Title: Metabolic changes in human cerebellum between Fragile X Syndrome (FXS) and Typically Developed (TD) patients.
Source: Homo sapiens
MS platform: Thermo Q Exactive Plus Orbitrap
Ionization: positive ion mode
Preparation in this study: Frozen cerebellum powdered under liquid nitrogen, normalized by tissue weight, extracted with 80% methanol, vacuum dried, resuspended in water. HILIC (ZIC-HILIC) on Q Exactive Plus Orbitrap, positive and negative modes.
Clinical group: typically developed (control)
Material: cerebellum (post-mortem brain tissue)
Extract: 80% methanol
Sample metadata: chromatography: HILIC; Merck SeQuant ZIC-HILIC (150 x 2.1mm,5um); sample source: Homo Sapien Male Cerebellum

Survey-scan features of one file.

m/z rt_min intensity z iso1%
157.074 8.34 4.4e4 - -
178.123 8.34 3.8e4 - -
112.018 8.34 3.5e4 - -
795.057 8.34 3.5e4 - -
149.060 8.34 2.9e4 - -
92.037 8.36 3.5e5 - -
664.115 8.36 1.2e5 - -
190.119 8.36 1.1e5 - -
316.161 8.36 1.0e5 - -
70.066 8.36 7.8e4 - -
342.166 8.36 7.6e4 - -
265.139 8.36 6.6e4 - -
247.104 8.36 6.0e4 - -
508.104 8.36 5.8e4 - -
242.064 8.36 5.0e4 - -
210.197 8.36 4.7e4 - -
180.102 8.36 4.0e4 - -
150.091 8.36 3.9e4 - -
200.128 8.36 3.4e4 - -
610.183 8.36 3.2e4 - -
181.122 8.36 3.2e4 - -
242.175 8.36 3.2e4 - -
163.978 8.38 9.9e4 - -
288.155 8.38 6.3e4 - -
455.253 8.38 5.7e4 - -
289.187 8.38 5.1e4 - -
75.094 8.38 4.4e4 - -
216.159 8.38 4.2e4 - -
94.066 8.38 3.9e4 - -
160.181 8.38 3.8e4 - -
230.248 8.38 3.8e4 - -
112.040 8.38 3.4e4 - -
349.992 8.38 3.0e4 - -
209.154 8.38 2.5e4 - -
212.091 8.41 1.8e5 - -
116.035 8.41 1.5e5 - -
313.995 8.41 1.0e5 - -
175.108 8.41 7.3e4 - -
332.145 8.41 6.6e4 - -
304.162 8.41 5.6e4 - -
242.054 8.41 5.5e4 - -
232.002 8.41 5.0e4 - -
484.107 8.41 3.0e4 - -
169.986 8.43 2.0e5 - -
186.017 8.43 1.5e5 - -
230.007 8.43 1.3e5 - -
185.960 8.43 1.2e5 - -
98.097 8.43 9.7e4 - -
214.971 8.43 6.2e4 - -
188.013 8.43 6.0e4 - -
370.172 8.43 5.4e4 - -
220.133 8.43 5.2e4 - -
162.113 8.43 4.7e4 - -
329.193 8.43 4.3e4 - -
252.144 8.43 4.0e4 - -
126.103 8.43 3.3e4 - -
167.154 8.43 3.0e4 - -
173.165 8.43 2.6e4 - -
115.123 8.46 2.4e5 - -
177.025 8.46 1.0e5 - -
171.017 8.46 8.0e4 - -
251.069 8.46 7.4e4 - -
258.145 8.46 5.6e4 - -
170.118 8.46 4.3e4 - -
199.119 8.46 4.2e4 - -
171.138 8.46 3.2e4 - -
201.160 8.48 1.7e5 - -
314.951 8.48 7.5e4 - -
307.122 8.48 5.2e4 - -
160.097 8.48 4.4e4 - -
163.075 8.48 4.3e4 - -
115.964 8.51 2.1e5 - -
160.984 8.51 7.6e4 - -
111.021 8.51 7.4e4 - -
163.071 8.51 6.0e4 - -
361.183 8.53 6.0e4 - -
200.013 8.53 5.9e4 - -
234.035 8.55 6.9e4 - -
74.099 8.55 6.8e4 - -
666.131 8.55 5.6e4 - -
104.081 8.55 5.4e4 - -
398.265 8.55 4.2e4 - -
157.097 8.55 3.8e4 - -
153.091 8.55 3.8e4 - -
167.107 8.55 3.2e4 - -
144.102 8.55 3.1e4 - -
115.954 8.55 3.0e4 - -
576.193 8.58 8.0e4 - -
104.065 8.58 7.8e4 - -
364.873 8.58 7.1e4 - -
188.130 8.58 4.6e4 - -
101.060 8.58 4.2e4 - -
178.059 8.58 3.9e4 - -
150.014 8.60 1.4e5 - -
104.076 8.60 1.4e5 - -
298.956 8.60 1.4e5 - -
364.121 8.60 1.2e5 - -
79.042 8.60 1.1e5 - -
104.105 8.60 7.6e4 - -
104.078 8.60 5.7e4 - -
306.061 8.60 4.2e4 - -
182.165 8.60 4.1e4 - -
124.041 8.60 2.9e4 - -
365.105 8.63 2.6e5 - -
228.027 8.63 2.6e5 - -
104.074 8.63 2.5e5 - -
106.075 8.63 2.3e5 - -
104.077 8.63 1.5e5 - -
294.049 8.63 1.2e5 - -
168.044 8.63 1.1e5 - -
278.075 8.63 1.1e5 - -
82.066 8.63 9.4e4 - -
380.095 8.63 8.6e4 - -
135.081 8.63 7.0e4 - -
104.060 8.63 7.0e4 - -
352.055 8.63 6.1e4 - -
301.187 8.63 5.4e4 - -
104.062 8.63 5.2e4 - -
145.097 8.63 4.7e4 - -
161.096 8.63 4.3e4 - -
70.038 8.63 4.1e4 - -
142.086 8.63 4.1e4 - -
137.046 8.65 2.9e5 - -
343.164 8.65 2.5e5 - -
104.066 8.65 2.0e5 - -
133.074 8.65 1.9e5 - -
140.986 8.65 1.9e5 - -
192.024 8.65 1.8e5 - -
381.079 8.65 1.6e5 - -
297.108 8.65 1.1e5 - -
127.087 8.65 1.0e5 - -
207.998 8.65 8.1e4 - -
186.124 8.65 8.0e4 - -
104.037 8.65 7.1e4 - -
91.030 8.65 6.5e4 - -
168.069 8.65 6.5e4 - -
365.207 8.65 6.4e4 - -
279.047 8.65 5.9e4 - -
309.022 8.67 2.0e5 - -
205.118 8.67 1.8e5 - -
212.064 8.67 1.1e5 - -
263.074 8.67 1.1e5 - -
228.038 8.67 8.7e4 - -
260.027 8.67 8.5e4 - -
342.139 8.67 7.8e4 - -
568.184 8.67 7.7e4 - -
267.012 8.67 6.6e4 - -
331.197 8.67 6.4e4 - -
511.063 8.67 6.0e4 - -
197.041 8.67 6.0e4 - -
202.996 8.67 6.0e4 - -
152.049 8.67 5.8e4 - -
255.155 8.67 5.2e4 - -
219.098 8.67 4.8e4 - -
75.056 8.67 3.5e4 - -
175.071 8.70 3.6e5 - -
261.108 8.70 2.9e5 - -
252.108 8.70 1.8e5 - -
214.099 8.70 1.5e5 - -
190.082 8.70 1.4e5 - -
212.106 8.70 1.2e5 - -
172.986 8.70 1.2e5 - -
86.097 8.70 1.1e5 - -
212.087 8.70 1.1e5 - -
170.042 8.70 1.1e5 - -
179.048 8.70 9.5e4 - -
170.022 8.70 9.1e4 - -
449.132 8.70 8.8e4 - -
128.996 8.70 7.5e4 - -
175.119 8.70 5.8e4 - -
157.134 8.70 5.5e4 - -
311.018 8.70 4.7e4 - -
532.439 8.70 4.2e4 - -
427.151 8.72 2.9e5 - -
247.002 8.72 2.3e5 - -
130.045 8.72 2.2e5 - -
201.017 8.72 2.2e5 - -
89.108 8.72 1.7e5 - -
373.015 8.72 1.7e5 - -
329.148 8.72 1.6e5 - -
195.003 8.72 1.4e5 - -
216.007 8.72 1.3e5 - -
523.146 8.72 1.2e5 - -
212.085 8.72 1.2e5 - -
519.179 8.72 9.1e4 - -
203.012 8.72 7.9e4 - -
124.087 8.72 7.3e4 - -
256.017 8.72 7.3e4 - -
375.010 8.72 6.4e4 - -
279.101 8.72 6.4e4 - -
359.049 8.72 5.1e4 - -
419.036 8.75 2.5e5 - -
453.100 8.75 2.3e5 - -
279.012 8.75 1.3e5 - -
131.047 8.75 1.3e5 - -
173.021 8.75 1.1e5 - -
317.083 8.75 7.1e4 - -
140.011 8.75 6.2e4 - -
400.244 8.75 6.0e4 - -
441.018 8.77 1.0e5 - -
